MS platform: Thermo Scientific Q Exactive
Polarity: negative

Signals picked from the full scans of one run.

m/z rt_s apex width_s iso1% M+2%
646.934 1027 9.0e4 7 - -
435.944 1027 7.7e4 4 - -
540.913 1028 3.7e5 13 - -
322.001 1028 3.0e5 20 - -
180.932 1028 2.8e5 6 - -
458.910 1028 2.8e5 12 - -
654.922 1028 2.2e5 9 - -
491.953 1028 1.8e5 4 - -
500.977 1028 1.8e5 11 - -
246.858 1028 1.7e5 11 - -
470.925 1028 1.1e5 7 - -
143.071 1028 9.8e4 2 - -
412.967 1028 3.0e5 15 - -
674.951 1028 2.6e5 11 - -
509.968 1028 2.6e5 8 - -
528.933 1028 1.9e5 14 - -
577.921 1028 1.4e5 4 - -
388.922 1028 1.3e5 7 - -
802.897 1028 1.3e5 6 - -
568.986 1029 3.3e5 14 - -
346.011 1029 2.8e5 22 - -
361.993 1029 2.3e5 15 - -
646.878 1029 1.8e5 6 - -
330.964 1029 1.7e5 15 - -
518.931 1029 1.4e5 12 - -
564.874 1029 1.3e5 10 - -
328.795 1029 1.2e5 17 - -
585.937 1029 1.1e5 4 - -
544.939 1029 1.1e5 10 - -
140.992 1030 3.4e5 9 - -
141.040 1030 3.1e5 4 - -
778.936 1030 3.0e5 9 - -
575.988 1030 2.3e5 5 - -
580.906 1030 2.2e5 7 - -
130.061 1030 2.0e5 206 - -
428.959 1030 1.6e5 11 - -
720.893 1030 1.5e5 7 - -
444.991 1030 1.4e5 7 - -
151.040 1030 1.3e5 256 - -
141.194 1030 1.3e5 3 - -
510.962 1030 1.3e5 8 - -
370.981 1030 1.2e5 7 - -
140.840 1030 1.1e5 4 - -
522.954 1030 1.1e5 5 - -
533.986 1030 2.9e5 7 - -
232.966 1030 2.2e5 4 - -
600.934 1030 1.8e5 11 - -
548.929 1030 1.5e5 4 - -
662.909 1031 2.3e5 8 - -
248.986 1031 2.3e5 14 - -
517.955 1031 2.2e5 11 - -
495.007 1031 9.4e4 5 - -
565.941 1031 2.4e5 6 - -
626.938 1031 2.0e5 3 - -
756.954 1031 1.9e5 8 - -
138.988 1031 1.7e5 11 - -
329.176 1031 1.1e5 13 - -
569.934 1032 2.9e5 4 - -
493.986 1032 2.7e5 17 - -
166.994 1032 2.5e5 21 - -
606.999 1032 2.4e5 16 - -
478.975 1032 2.1e5 19 - -
328.001 1032 1.6e5 9 - -
578.953 1032 1.5e5 7 - -
908.918 1032 1.5e5 4 - -
247.106 1032 1.5e5 17 - -
447.967 1032 1.4e5 4 - -
533.977 1032 1.4e5 7 - -
307.003 1032 1.3e5 2 - -
628.966 1032 1.3e5 3 - -
525.999 1032 1.1e5 9 - -
606.942 1032 3.1e5 11 - -
664.984 1032 2.9e5 3 - -
411.983 1032 2.9e5 14 - -
573.956 1032 2.8e5 12 - -
860.939 1032 2.2e5 11 - -
245.997 1032 1.6e5 17 - -
487.931 1032 1.6e5 3 - -
329.980 1033 2.0e5 3 - -
121.014 1033 1.9e5 11 - -
98.975 1034 2.5e5 19 - -
454.945 1034 2.1e5 8 - -
741.926 1034 6.9e4 3 - -
614.958 1034 3.0e5 7 - -
744.912 1034 2.7e5 7 - -
590.942 1034 2.2e5 4 - -
82.003 1034 2.1e5 9 - -
673.975 1034 1.7e5 4 - -
221.031 1034 1.6e5 4 - -
181.035 1034 1.1e5 3 - -
594.962 1035 3.7e5 20 - -
655.959 1035 2.9e5 7 - -
330.989 1035 2.9e5 32 - -
758.968 1035 2.8e5 7 - -
442.965 1035 2.7e5 19 - -
660.956 1035 2.3e5 10 - -
197.049 1035 1.9e5 7 - -
682.938 1035 1.8e5 8 - -
155.033 1035 1.5e5 8 - -
137.028 1035 1.4e5 10 - -
